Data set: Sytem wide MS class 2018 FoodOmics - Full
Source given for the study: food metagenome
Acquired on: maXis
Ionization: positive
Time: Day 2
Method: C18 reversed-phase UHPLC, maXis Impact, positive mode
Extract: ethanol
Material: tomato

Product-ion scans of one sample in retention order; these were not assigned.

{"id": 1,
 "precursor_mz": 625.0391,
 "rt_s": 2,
 "mass": [477.990, 540.006, 558.016, 622.029, 623.032],
 "intensity": [446, 1157, 412, 10000, 1688]}

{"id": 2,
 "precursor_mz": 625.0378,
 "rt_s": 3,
 "mass": [477.990, 540.006, 558.017, 622.029, 623.032],
 "intensity": [463, 1194, 451, 10000, 1796]}

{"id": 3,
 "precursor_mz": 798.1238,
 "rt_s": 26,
 "mass": [160.076, 161.080, 177.103, 622.028],
 "intensity": [10000, 1296, 1603, 1888]}

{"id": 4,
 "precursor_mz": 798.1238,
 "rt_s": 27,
 "mass": [160.076, 161.080, 177.103, 622.029],
 "intensity": [10000, 1161, 1794, 1854]}

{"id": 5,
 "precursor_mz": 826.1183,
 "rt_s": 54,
 "mass": [188.072, 189.075, 205.098, 622.029, 623.032],
 "intensity": [2466, 398, 1052, 10000, 1608]}

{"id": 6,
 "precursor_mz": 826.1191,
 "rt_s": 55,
 "mass": [188.071, 189.076, 205.097, 622.029, 623.033],
 "intensity": [2494, 315, 1127, 10000, 1702]}

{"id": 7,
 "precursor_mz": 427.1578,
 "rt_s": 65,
 "mass": [110.978, 201.008, 219.018, 237.028, 255.023, 273.028, 333.032, 381.052, 399.057, 427.157],
 "intensity": [994, 2168, 4009, 3274, 1063, 1099, 1186, 1149, 1581, 10000]}

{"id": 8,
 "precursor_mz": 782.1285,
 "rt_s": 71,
 "mass": [144.081, 145.085, 161.108, 622.029, 623.033],
 "intensity": [10000, 1239, 1659, 2257, 418]}

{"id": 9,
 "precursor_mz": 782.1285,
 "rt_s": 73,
 "mass": [144.081, 145.085, 161.108, 622.028, 623.030],
 "intensity": [10000, 1300, 2072, 2451, 374]}

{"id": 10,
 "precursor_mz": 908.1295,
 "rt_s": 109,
 "mass": [185.043, 287.112, 288.116, 467.188],
 "intensity": [1088, 10000, 1078, 555]}

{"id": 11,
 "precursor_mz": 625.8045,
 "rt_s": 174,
 "mass": [393.972, 455.987, 477.992, 540.007, 541.011, 558.011, 559.021, 622.029, 623.032, 624.034],
 "intensity": [442, 345, 612, 960, 997, 351, 403, 5298, 10000, 1702]}

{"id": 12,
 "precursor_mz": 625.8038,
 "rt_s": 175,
 "mass": [393.971, 413.977, 477.992, 478.991, 540.005, 541.008, 558.018, 622.029, 623.032, 624.034],
 "intensity": [414, 363, 563, 401, 1118, 1139, 422, 5767, 10000, 1803]}

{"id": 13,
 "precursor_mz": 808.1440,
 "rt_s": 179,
 "mass": [143.075, 144.083, 158.096, 159.100, 170.097, 171.101, 187.124, 188.125, 622.028],
 "intensity": [342, 495, 5054, 670, 8481, 1268, 10000, 1786, 684]}

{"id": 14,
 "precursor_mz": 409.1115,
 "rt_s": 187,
 "mass": [107.086, 131.086, 149.097, 167.111, 191.103, 209.117, 212.129, 230.138, 323.200, 353.208],
 "intensity": [3176, 3972, 3357, 3791, 6172, 10000, 5378, 8305, 8125, 4655]}

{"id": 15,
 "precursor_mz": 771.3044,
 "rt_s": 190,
 "mass": [303.052, 397.147, 398.151, 399.162, 465.103],
 "intensity": [1283, 10000, 1954, 942, 709]}

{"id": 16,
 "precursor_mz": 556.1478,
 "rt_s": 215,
 "mass": [146.029, 153.018, 154.023, 188.039, 248.059, 266.069, 307.116, 469.170, 511.178, 512.185],
 "intensity": [1630, 6938, 1180, 869, 1183, 812, 818, 2297, 10000, 1484]}

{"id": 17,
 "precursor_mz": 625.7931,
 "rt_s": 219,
 "mass": [457.206, 457.708, 535.761, 536.263, 540.005, 616.789, 622.030, 623.032, 624.033, 625.792],
 "intensity": [2739, 1224, 5864, 3618, 1139, 1328, 6372, 10000, 1715, 1146]}

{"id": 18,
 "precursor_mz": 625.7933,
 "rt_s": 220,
 "mass": [457.208, 477.991, 535.762, 536.262, 540.007, 541.006, 558.015, 622.029, 623.032, 624.034],
 "intensity": [919, 547, 1689, 1211, 1146, 1008, 479, 6133, 10000, 1769]}

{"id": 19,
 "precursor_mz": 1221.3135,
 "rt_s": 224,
 "mass": [303.051, 304.054, 465.104, 466.108],
 "intensity": [10000, 1584, 1586, 349]}

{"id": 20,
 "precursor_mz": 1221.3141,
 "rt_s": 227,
 "mass": [303.049, 304.052, 461.143, 563.179, 603.167, 616.779, 621.179, 622.182, 623.190, 1210.596],
 "intensity": [3303, 473, 483, 548, 999, 456, 10000, 2786, 591, 897]}

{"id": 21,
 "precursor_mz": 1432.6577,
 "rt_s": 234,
 "mass": [163.065, 1030.534, 1031.548, 1090.547, 1091.543, 1372.631, 1373.645, 1374.644, 1430.647, 1432.658],
 "intensity": [178, 199, 180, 273, 175, 709, 605, 229, 512, 10000]}

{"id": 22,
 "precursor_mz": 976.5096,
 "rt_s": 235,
 "mass": [163.040, 574.374, 590.367, 592.388, 634.401, 914.478, 916.490, 917.492, 974.493, 976.509],
 "intensity": [488, 1086, 603, 522, 593, 671, 1917, 1036, 4014, 10000]}

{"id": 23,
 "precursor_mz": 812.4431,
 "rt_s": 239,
 "mass": [545.348, 574.374, 575.378, 592.385, 593.389, 634.395, 752.422, 754.437, 755.441, 812.443],
 "intensity": [815, 2737, 894, 2493, 809, 1702, 1626, 10000, 3789, 1641]}

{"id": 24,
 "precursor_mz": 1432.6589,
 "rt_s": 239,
 "mass": [1090.552, 1210.585, 1211.591, 1270.604, 1271.610, 1272.612, 1273.630, 1372.643, 1373.630, 1432.657],
 "intensity": [586, 1718, 1060, 10000, 6201, 2372, 790, 758, 701, 7681]}

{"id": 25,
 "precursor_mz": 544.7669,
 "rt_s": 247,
 "mass": [161.133, 255.211, 430.332, 448.343, 457.207, 457.708, 527.763, 535.761, 536.263, 536.762],
 "intensity": [1064, 1061, 1499, 1165, 5420, 3047, 1064, 10000, 6924, 2059]}

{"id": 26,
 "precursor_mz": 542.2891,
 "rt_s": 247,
 "mass": [145.051, 161.134, 255.212, 430.333, 448.343, 457.206, 457.707, 535.762, 536.264, 536.763],
 "intensity": [902, 1071, 1183, 1115, 1331, 5127, 1482, 10000, 3301, 1166]}

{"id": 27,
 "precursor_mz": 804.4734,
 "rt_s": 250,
 "mass": [255.211, 435.275, 592.384, 593.388, 610.394, 754.438, 755.438, 772.449, 773.451, 774.457],
 "intensity": [1510, 2025, 8120, 2737, 842, 5923, 2325, 10000, 5127, 1503]}

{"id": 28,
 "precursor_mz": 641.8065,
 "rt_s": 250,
 "mass": [430.331, 457.206, 457.705, 535.761, 536.263, 592.385, 610.393, 616.788, 617.292, 626.292],
 "intensity": [5479, 4524, 2729, 10000, 6045, 4629, 4827, 2446, 1919, 2087]}

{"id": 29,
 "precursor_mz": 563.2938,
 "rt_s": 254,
 "mass": [457.207, 457.709, 490.354, 512.243, 526.756, 527.256, 535.762, 536.264, 536.765, 556.767],
 "intensity": [4148, 1515, 971, 1276, 4155, 1611, 10000, 3552, 1117, 755]}

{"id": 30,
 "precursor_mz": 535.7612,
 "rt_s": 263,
 "mass": [140.107, 161.133, 255.211, 457.207, 457.708, 458.210, 526.754, 527.258, 527.763, 528.264],
 "intensity": [1469, 1407, 1001, 10000, 4460, 1678, 1688, 1388, 5635, 2462]}

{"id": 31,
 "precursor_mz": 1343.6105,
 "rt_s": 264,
 "mass": [273.222, 295.104, 399.327, 413.306, 414.309, 415.321, 417.337, 418.340, 575.356, 579.387],
 "intensity": [2411, 1539, 1901, 10000, 2380, 4700, 7588, 1885, 1770, 2249]}

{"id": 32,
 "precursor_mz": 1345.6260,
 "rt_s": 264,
 "mass": [163.060, 273.222, 295.103, 325.115, 415.321, 416.325, 417.335, 577.374, 578.377, 579.388],
 "intensity": [448, 425, 616, 399, 10000, 2837, 1537, 1504, 528, 410]}

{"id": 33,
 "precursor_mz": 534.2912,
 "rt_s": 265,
 "mass": [140.107, 161.134, 255.213, 414.336, 457.206, 457.709, 458.210, 526.756, 527.764, 528.265],
 "intensity": [1015, 2003, 1356, 915, 10000, 3376, 891, 1089, 6567, 2598]}

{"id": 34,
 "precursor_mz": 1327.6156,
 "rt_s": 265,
 "mass": [163.061, 295.102, 325.114, 415.322, 416.325, 417.336, 418.340, 577.374, 579.388, 709.414],
 "intensity": [805, 1084, 687, 10000, 2771, 3718, 955, 1605, 1306, 635]}

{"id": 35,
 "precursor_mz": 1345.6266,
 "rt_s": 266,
 "mass": [163.060, 273.222, 295.103, 325.112, 401.343, 415.321, 416.325, 417.334, 577.374, 578.376],
 "intensity": [572, 443, 616, 476, 552, 10000, 2727, 1366, 1106, 452]}

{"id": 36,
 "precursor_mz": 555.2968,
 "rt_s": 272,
 "mass": [149.097, 161.134, 414.337, 457.207, 457.707, 518.759, 519.252, 527.764, 528.266, 528.767],
 "intensity": [887, 689, 677, 5317, 1992, 1023, 984, 10000, 3755, 1140]}

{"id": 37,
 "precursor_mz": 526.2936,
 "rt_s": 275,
 "mass": [159.114, 161.134, 165.090, 184.075, 416.355, 457.206, 457.705, 462.751, 519.767, 520.271],
 "intensity": [1837, 3083, 2200, 2563, 3696, 10000, 2607, 1792, 7847, 4421]}

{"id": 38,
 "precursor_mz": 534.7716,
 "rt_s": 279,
 "mass": [145.050, 161.133, 428.347, 456.199, 457.200, 525.766, 526.265, 526.768, 527.259, 534.772],
 "intensity": [414, 619, 392, 481, 403, 940, 884, 679, 470, 10000]}

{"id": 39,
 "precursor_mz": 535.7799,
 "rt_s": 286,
 "mass": [97.028, 145.049, 161.136, 430.371, 457.209, 458.207, 526.773, 527.268, 527.783, 535.780],
 "intensity": [406, 669, 514, 696, 687, 354, 1035, 884, 406, 10000]}

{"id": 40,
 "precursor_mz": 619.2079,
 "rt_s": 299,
 "mass": [145.051, 163.061, 393.971, 413.979, 415.974, 455.987, 475.993, 477.990, 540.007, 558.017],
 "intensity": [1287, 917, 1865, 1418, 1168, 1730, 2686, 3931, 10000, 3865]}

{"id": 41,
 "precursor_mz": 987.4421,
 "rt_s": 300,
 "mass": [502.203, 987.444],
 "intensity": [427, 10000]}

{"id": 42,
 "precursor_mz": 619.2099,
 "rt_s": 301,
 "mass": [331.955, 393.971, 413.976, 415.975, 455.990, 475.996, 477.990, 540.007, 541.010, 558.016],
 "intensity": [1081, 1830, 1481, 1322, 1649, 2181, 3589, 10000, 914, 3660]}

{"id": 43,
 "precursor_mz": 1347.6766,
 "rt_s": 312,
 "mass": [133.051, 145.050, 163.061, 259.082, 295.103, 296.109, 325.115, 326.117, 369.350, 370.363],
 "intensity": [2445, 3787, 10000, 2451, 7466, 1127, 9360, 1545, 2622, 1071]}

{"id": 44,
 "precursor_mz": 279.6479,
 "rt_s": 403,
 "mass": [104.106, 112.993, 125.001, 136.932, 154.943, 172.948, 180.960, 184.074, 216.978, 240.102],
 "intensity": [2195, 2294, 5898, 1936, 2036, 2106, 2413, 10000, 1996, 2751]}

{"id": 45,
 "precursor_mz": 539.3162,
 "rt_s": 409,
 "mass": [86.099, 104.108, 146.982, 337.275, 338.275, 473.200, 483.248, 484.251, 537.304],
 "intensity": [442, 2231, 2155, 1218, 383, 390, 10000, 1779, 547]}

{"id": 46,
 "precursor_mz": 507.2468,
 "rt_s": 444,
 "mass": [124.938, 142.950, 170.979, 227.004, 325.208, 461.210, 505.318, 507.246],
 "intensity": [1082, 361, 3330, 922, 452, 1129, 299, 10000]}

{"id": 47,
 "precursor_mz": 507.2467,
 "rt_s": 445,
 "mass": [124.941, 170.980, 227.007, 245.019, 325.216, 461.204, 505.316, 507.247],
 "intensity": [1180, 5239, 1119, 536, 387, 1562, 476, 10000]}

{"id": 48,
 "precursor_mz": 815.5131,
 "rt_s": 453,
 "mass": [815.514],
 "intensity": [10000]}

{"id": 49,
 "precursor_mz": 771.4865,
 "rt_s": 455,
 "mass": [771.487],
 "intensity": [10000]}

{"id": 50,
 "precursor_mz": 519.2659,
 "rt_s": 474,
 "mass": [519.263],
 "intensity": [10000]}

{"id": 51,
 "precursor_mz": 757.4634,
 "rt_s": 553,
 "mass": [137.061, 184.074, 231.175, 249.189, 250.199, 277.181, 278.186, 613.446, 614.447, 615.463],
 "intensity": [1768, 10000, 529, 721, 452, 4763, 964, 2384, 1614, 595]}

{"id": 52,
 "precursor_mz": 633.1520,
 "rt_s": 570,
 "mass": [633.148],
 "intensity": [10000]}

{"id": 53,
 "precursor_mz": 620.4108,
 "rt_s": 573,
 "mass": [331.956, 351.959, 393.972, 415.974, 455.988, 475.992, 477.989, 540.006, 558.018, 620.406],
 "intensity": [1525, 1382, 2747, 1759, 1870, 2886, 3877, 10000, 4177, 1617]}

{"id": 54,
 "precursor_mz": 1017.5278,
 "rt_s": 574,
 "mass": [575.509, 576.502, 959.567, 960.572, 961.585, 962.574],
 "intensity": [564, 413, 10000, 5947, 2065, 465]}

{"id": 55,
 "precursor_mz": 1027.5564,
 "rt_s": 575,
 "mass": [681.359, 959.570, 960.569, 961.578, 962.574, 1025.741],
 "intensity": [649, 10000, 5518, 2244, 500, 789]}

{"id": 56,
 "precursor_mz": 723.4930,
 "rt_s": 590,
 "mass": [148.998, 573.489, 575.501, 595.469, 596.475, 597.485, 598.494, 599.505, 721.477, 723.494],
 "intensity": [10000, 1396, 1859, 4214, 1309, 3748, 1656, 1982, 4280, 4287]}

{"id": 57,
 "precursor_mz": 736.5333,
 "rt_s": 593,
 "mass": [575.497, 736.534],
 "intensity": [76, 10000]}

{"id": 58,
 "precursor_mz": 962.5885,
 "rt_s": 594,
 "mass": [681.347, 683.364, 684.369, 685.354, 736.533, 737.535, 799.533, 962.589],
 "intensity": [1255, 876, 450, 195, 504, 369, 197, 10000]}

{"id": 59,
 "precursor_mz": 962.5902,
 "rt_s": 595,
 "mass": [681.344, 683.359, 736.537, 737.535, 962.590],
 "intensity": [694, 1008, 1986, 1030, 10000]}

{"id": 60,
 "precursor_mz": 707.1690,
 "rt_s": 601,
 "mass": [707.168],
 "intensity": [10000]}

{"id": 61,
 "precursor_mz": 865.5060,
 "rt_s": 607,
 "mass": [519.293, 520.296, 559.278, 745.478, 746.473, 797.422, 797.518, 798.519, 799.524],
 "intensity": [963, 305, 454, 385, 361, 431, 10000, 6670, 1476]}

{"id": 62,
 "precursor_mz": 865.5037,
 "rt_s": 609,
 "mass": [519.296, 559.292, 745.470, 797.517, 798.521, 799.521, 800.516],
 "intensity": [1066, 474, 334, 10000, 5732, 1307, 365]}

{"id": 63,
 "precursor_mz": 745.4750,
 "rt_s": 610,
 "mass": [148.998, 170.979, 465.237, 467.258, 489.234, 599.508, 621.485, 622.488, 743.460, 745.475],
 "intensity": [4480, 763, 1832, 1133, 780, 1121, 2522, 1144, 7666, 10000]}

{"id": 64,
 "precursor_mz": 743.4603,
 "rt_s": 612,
 "mass": [148.997, 301.212, 465.236, 467.258, 487.223, 489.239, 599.493, 621.487, 741.489, 743.457],
 "intensity": [3796, 2255, 3796, 2242, 2981, 1898, 1631, 2917, 1694, 10000]}

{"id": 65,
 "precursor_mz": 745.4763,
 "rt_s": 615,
 "mass": [148.998, 301.212, 465.240, 466.238, 467.247, 489.237, 599.506, 621.488, 743.457, 745.471],
 "intensity": [3022, 948, 1650, 1037, 1202, 1190, 795, 2157, 8213, 10000]}

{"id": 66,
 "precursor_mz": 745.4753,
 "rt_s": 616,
 "mass": [149.000, 301.216, 465.239, 467.249, 487.214, 599.505, 621.490, 622.483, 743.460, 745.475],
 "intensity": [1760, 1595, 1970, 1482, 1227, 886, 2129, 909, 10000, 8921]}

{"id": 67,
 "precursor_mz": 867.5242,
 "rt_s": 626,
 "mass": [519.294, 520.303, 743.457, 799.531, 800.534, 801.544, 802.534],
 "intensity": [645, 321, 490, 10000, 5000, 1309, 365]}

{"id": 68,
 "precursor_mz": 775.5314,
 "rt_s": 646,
 "mass": [337.271, 497.307, 498.313, 519.285, 520.294, 775.531],
 "intensity": [338, 660, 301, 1222, 465, 10000]}

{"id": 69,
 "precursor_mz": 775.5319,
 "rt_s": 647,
 "mass": [335.261, 497.303, 519.294, 520.295, 772.493, 773.489, 775.535],
 "intensity": [511, 864, 1525, 449, 281, 478, 10000]}

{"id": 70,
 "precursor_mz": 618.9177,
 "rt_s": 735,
 "mass": [226.954, 331.959, 393.970, 413.977, 475.996, 477.997, 540.005, 558.021, 615.576, 616.581],
 "intensity": [2480, 1876, 1860, 2241, 2354, 3467, 10000, 2496, 2910, 3069]}

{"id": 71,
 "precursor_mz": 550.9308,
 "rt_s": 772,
 "mass": [220.949, 368.952],
 "intensity": [9267, 10000]}

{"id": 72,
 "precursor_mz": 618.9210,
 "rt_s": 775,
 "mass": [195.968, 331.954, 413.978, 455.986, 475.989, 477.992, 540.008, 541.004, 558.012, 615.583],
 "intensity": [1323, 1283, 1511, 2781, 3223, 1577, 10000, 1350, 1858, 1577]}

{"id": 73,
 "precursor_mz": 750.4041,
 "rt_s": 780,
 "mass": [148.996, 263.969, 317.878, 623.506, 709.378, 710.382, 711.380, 712.379, 747.480, 748.482],
 "intensity": [939, 376, 385, 385, 10000, 4980, 5376, 1847, 596, 458]}

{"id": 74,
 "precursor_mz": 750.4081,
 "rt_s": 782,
 "mass": [148.997, 226.953, 601.519, 623.497, 709.380, 710.384, 711.381, 712.384, 747.472, 748.493],
 "intensity": [1227, 605, 627, 753, 10000, 5747, 6025, 2133, 542, 721]}

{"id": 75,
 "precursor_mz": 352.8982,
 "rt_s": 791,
 "mass": [80.947, 124.087, 148.087, 172.088, 189.114, 230.141, 231.142, 254.144, 268.061, 270.059],
 "intensity": [475, 1661, 4336, 459, 602, 10000, 821, 358, 735, 414]}

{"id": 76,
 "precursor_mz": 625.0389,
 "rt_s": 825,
 "mass": [477.989, 540.007, 558.016, 622.029, 623.031],
 "intensity": [430, 1180, 379, 10000, 1810]}

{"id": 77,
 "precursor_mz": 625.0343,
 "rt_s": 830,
 "mass": [477.990, 540.007, 558.017, 622.029, 623.033],
 "intensity": [423, 1119, 409, 10000, 1708]}

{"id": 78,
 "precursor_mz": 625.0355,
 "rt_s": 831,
 "mass": [477.990, 540.006, 558.016, 622.029, 623.032],
 "intensity": [416, 1135, 446, 10000, 1770]}
